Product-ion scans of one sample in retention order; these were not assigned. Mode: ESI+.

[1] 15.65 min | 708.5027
439.201	21
495.270	100
496.269	31
551.329	98
552.332	48
607.390	62
608.391	20
609.398	16
663.447	43
664.456	33

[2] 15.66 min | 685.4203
123.042	35
251.128	25
317.052	19
401.261	66
497.277	20
683.408	20
683.520	100

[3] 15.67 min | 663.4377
383.138	22
439.206	40
440.212	18
495.263	100
496.276	37
497.280	9
551.332	54
552.331	43
607.386	27
608.399	14

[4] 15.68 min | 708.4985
439.204	18
495.266	98
496.268	28
551.328	100
552.331	37
553.336	9
607.390	82
608.396	42
663.455	45
664.456	24

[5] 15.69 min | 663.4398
383.140	13
439.203	37
440.207	11
495.265	100
496.270	33
497.276	5
551.325	54
552.330	20
607.388	18
608.392	7

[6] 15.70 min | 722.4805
439.207	4
495.263	33
496.266	11
551.329	27
552.334	12
607.393	16
608.388	9
663.463	11
664.468	5
685.434	100

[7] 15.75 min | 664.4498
383.144	11
439.204	51
440.202	10
495.266	100
496.268	31
497.263	12
551.329	65
552.333	20
607.393	22
608.383	11

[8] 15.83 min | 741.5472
301.206	100
401.268	78
597.492	99

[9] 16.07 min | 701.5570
343.220	100
671.382	86
699.606	92

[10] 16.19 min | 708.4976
439.208	17
495.265	100
496.265	25
551.325	85
552.332	39
607.388	80
608.389	26
609.386	9
663.452	30
664.464	17

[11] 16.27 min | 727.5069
223.092	3
377.267	27
659.522	49
660.523	19
685.340	5
685.434	100
686.294	3
686.439	52
687.439	12
688.438	4

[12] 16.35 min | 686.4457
195.096	2
307.153	2
403.282	24
404.278	3
620.421	4
686.438	100

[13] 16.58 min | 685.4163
195.103	88
620.440	100

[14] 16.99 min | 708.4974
439.196	21
495.264	82
496.267	27
551.328	100
552.332	35
553.331	13
607.391	76
608.390	28
663.447	35
664.448	20

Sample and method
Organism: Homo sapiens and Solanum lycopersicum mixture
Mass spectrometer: maXis
Extract: 70/30 methanol/water, SPE Oasis HLB
Material: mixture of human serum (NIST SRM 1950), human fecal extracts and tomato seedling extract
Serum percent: 0
Data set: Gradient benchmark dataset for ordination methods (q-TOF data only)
